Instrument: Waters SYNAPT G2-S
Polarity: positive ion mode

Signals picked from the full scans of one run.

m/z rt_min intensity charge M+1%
663.4521 1.18 2.4e5 1 42
721.5044 1.18 8.9e4 1 47
575.5019 1.18 8.0e4 - -
601.5172 1.18 6.4e4 - -
327.0778 1.18 4.1e4 - -
599.5017 1.18 3.0e4 1 46
701.4072 1.18 2.4e4 1 41
573.4861 1.18 2.0e4 - -
607.3886 1.18 1.8e4 1 39
679.4852 1.18 1.6e4 - -
657.4816 1.18 1.2e4 - -
614.4837 1.18 4.8e3 - -
430.2430 1.24 1.7e5 - -
848.7664 1.24 1.0e5 1 53
846.7513 1.24 6.7e4 1 55
577.5169 1.24 5.5e4 - -
285.2208 1.24 1.8e4 - -
301.2166 1.24 1.2e4 - -
820.7348 1.24 8.3e3 - -
822.7504 1.24 7.3e3 1 47
135.0810 1.24 7.1e3 - -
145.1016 1.24 6.6e3 - -
273.1688 1.24 6.6e3 - -
215.1796 1.24 6.1e3 - -
109.1017 1.24 6.0e3 - -
128.0624 1.24 5.0e3 - -
123.1173 1.24 4.9e3 - -
175.1484 1.24 4.8e3 - -
165.1278 1.24 4.4e3 - -
133.1015 1.24 4.4e3 - -
201.1638 1.24 4.3e3 - -
173.1326 1.24 4.1e3 - -
121.1017 1.24 4.1e3 - -
159.1169 1.24 4.0e3 - -
147.1173 1.24 4.0e3 - -
118.0655 1.24 3.9e3 - -
185.1326 1.24 3.7e3 - -
211.1483 1.24 3.6e3 - -
399.2481 1.24 3.6e3 - -
556.4428 1.24 3.6e3 - -
171.1171 1.24 3.5e3 - -
197.1329 1.24 3.4e3 - -
157.1015 1.24 3.4e3 - -
315.1942 1.24 3.3e3 - -
540.4480 1.24 3.1e3 - -
135.1171 1.24 3.0e3 - -
161.1331 1.24 2.8e3 - -
537.1653 1.24 2.5e3 - -
155.0857 1.24 2.5e3 - -
584.4738 1.24 2.3e3 - -
538.1627 1.24 2.0e3 - -
168.0809 1.24 1.9e3 - -
385.2731 1.33 3.9e5 - -
119.0860 1.33 5.9e4 - -
329.2083 1.33 2.0e4 - -
195.1228 1.33 1.7e4 - -
317.2141 1.33 1.6e4 - -
133.0864 1.33 1.5e4 - -
475.2993 1.33 1.4e4 - -
239.1488 1.33 1.3e4 - -
177.1120 1.33 8.0e3 - -
181.1226 1.33 7.9e3 - -
283.1743 1.33 7.1e3 - -
105.0703 1.33 6.9e3 - -
316.3204 1.33 6.4e3 - -
479.2755 1.33 5.6e3 - -
133.0648 1.33 4.8e3 - -
165.0486 1.33 4.2e3 - -
102.0915 1.33 3.7e3 - -
107.0861 1.33 3.0e3 - -
131.0857 1.33 2.8e3 - -
263.1635 1.33 2.8e3 - -
123.0807 1.33 2.1e3 - -
572.4351 1.39 2.3e5 - -
335.2208 1.39 3.2e3 - -
327.2005 1.39 2.3e3 - -
149.0961 1.39 2.0e3 - -
748.5369 1.47 1.8e4 1 35
769.4688 1.47 1.6e4 - -
489.3186 1.47 6.7e3 - -
357.0124 1.47 1.6e3 - -
846.5343 1.59 8.3e4 - -
577.5159 1.59 3.3e4 1 35
575.5012 1.59 2.4e4 1 40
782.5668 1.67 3.5e6 1 45
780.5508 1.67 9.2e5 1 45
844.5221 1.67 1.9e5 1 46
820.5254 1.67 1.2e5 1 43
812.6092 1.67 1.2e5 1 31
802.5354 1.67 3.0e4 1 48
793.5547 1.67 2.8e4 - -
818.5076 1.67 2.5e4 - -
794.5633 1.67 2.5e4 - -
842.5053 1.67 1.6e4 1 54
840.6207 1.67 9.4e3 - -
828.4904 1.67 1.9e3 - -
784.5803 1.74 1.5e6 1 39
786.5965 1.74 9.0e5 1 39
838.5560 1.74 2.2e5 - -
764.5197 1.74 2.2e5 - -
796.5274 1.74 1.7e5 1 40
766.5334 1.74 1.1e5 - -
778.5352 1.74 8.8e4 1 46
769.5547 1.74 5.3e4 - -
744.5509 1.74 3.8e4 1 43
623.5013 1.74 3.7e4 1 49
734.5646 1.74 3.2e4 - -
794.5087 1.74 2.2e4 1 39
812.5390 1.74 2.1e4 1 43
741.5234 1.74 2.0e4 - -
836.5391 1.74 1.8e4 1 46
125.0001 1.74 1.7e4 - -
843.5896 1.74 1.5e4 - -
763.5077 1.74 1.1e4 - -
816.6230 1.74 1.1e4 1 49
802.4770 1.74 4.6e3 - -
737.4510 1.74 3.3e3 - -
184.0734 1.82 5.4e5 1 5
791.5551 1.82 9.0e4 - -
361.2729 1.82 7.8e4 - -
365.1564 1.82 7.1e4 - -
385.2726 1.82 7.0e4 1 28
846.5449 1.82 6.9e4 - -
627.5320 1.82 6.3e4 1 43
594.3739 1.82 5.0e4 - -
599.5011 1.82 2.5e4 1 41
337.2733 1.82 2.4e4 - -
625.5160 1.82 2.3e4 - -
830.5125 1.82 1.9e4 - -
313.2729 1.82 1.9e4 - -
339.2883 1.82 1.9e4 - -
637.3890 1.82 1.6e4 - -
832.5282 1.82 1.2e4 - -
478.2932 1.82 1.0e4 - -
341.3042 1.82 9.2e3 - -
817.5676 1.82 6.4e3 - -
804.4992 1.82 6.0e3 - -
602.5205 1.82 4.9e3 - -
321.1302 1.88 2.4e4 - -
277.1042 1.97 1.1e4 - -
217.1046 1.97 5.4e3 - -
261.1308 1.97 4.8e3 - -
233.0786 1.97 3.3e3 - -
430.2417 1.97 2.1e3 - -
722.5053 1.97 1.7e3 - -
514.2814 2.03 7.2e3 - -
473.2617 2.03 3.1e3 - -
822.5289 2.03 2.8e3 - -
417.2593 2.03 1.9e3 - -
316.2104 2.03 1.6e3 - -
822.5574 2.09 3.1e3 - -
153.0667 2.09 2.8e3 - -
136.0395 2.17 7.0e3 - -
812.5211 2.17 1.6e3 - -
818.5977 2.23 1.7e3 - -
846.5235 2.37 4.0e3 - -
816.5707 2.37 3.7e3 - -
798.5172 2.37 1.8e3 - -
762.5978 2.37 1.7e3 - -
801.2439 2.51 4.2e3 - -
813.6772 2.51 2.2e3 1 47
594.3743 2.65 3.2e3 1 31
622.4040 2.65 2.5e3 1 28
676.4144 2.65 2.3e3 - -
606.3743 2.65 1.7e3 1 52
580.3589 2.71 5.2e3 1 33
636.3840 2.71 2.2e3 - -
167.0824 2.71 1.7e3 - -
464.2792 2.79 1.1e4 - -
169.1337 2.79 4.3e3 - -
779.1479 2.79 3.2e3 1 64
150.0553 2.79 2.8e3 - -
828.5097 2.79 1.9e3 - -
594.2070 2.85 3.2e3 - -
482.2884 2.85 2.5e3 - -
531.3100 2.85 1.7e3 - -
606.2932 2.93 6.5e3 1 36
582.2934 2.93 6.2e3 1 40
181.1700 2.93 1.9e3 - -
137.0461 2.99 3.4e3 - -
781.1470 2.99 2.3e3 - -
568.3377 3.05 4.5e4 1 31
544.3376 3.13 4.5e4 1 31
590.3200 3.13 2.2e3 1 43
500.2963 3.13 2.2e3 - -
233.0784 3.13 2.0e3 - -
279.0930 3.13 1.7e3 - -
526.2905 3.19 1.1e4 1 30
540.2463 3.19 3.7e3 - -
705.1295 3.19 3.0e3 1 70
566.3192 3.19 2.5e3 1 45
564.2468 3.19 2.2e3 - -
520.3379 3.27 1.1e5 1 27
524.3689 3.27 7.4e4 1 27
522.3529 3.27 6.4e4 1 26
558.2936 3.27 1.3e4 1 28
542.3208 3.27 9.9e3 1 26
562.3239 3.27 9.8e3 1 24
560.3074 3.27 8.6e3 1 29
385.2726 3.27 6.1e3 1 34
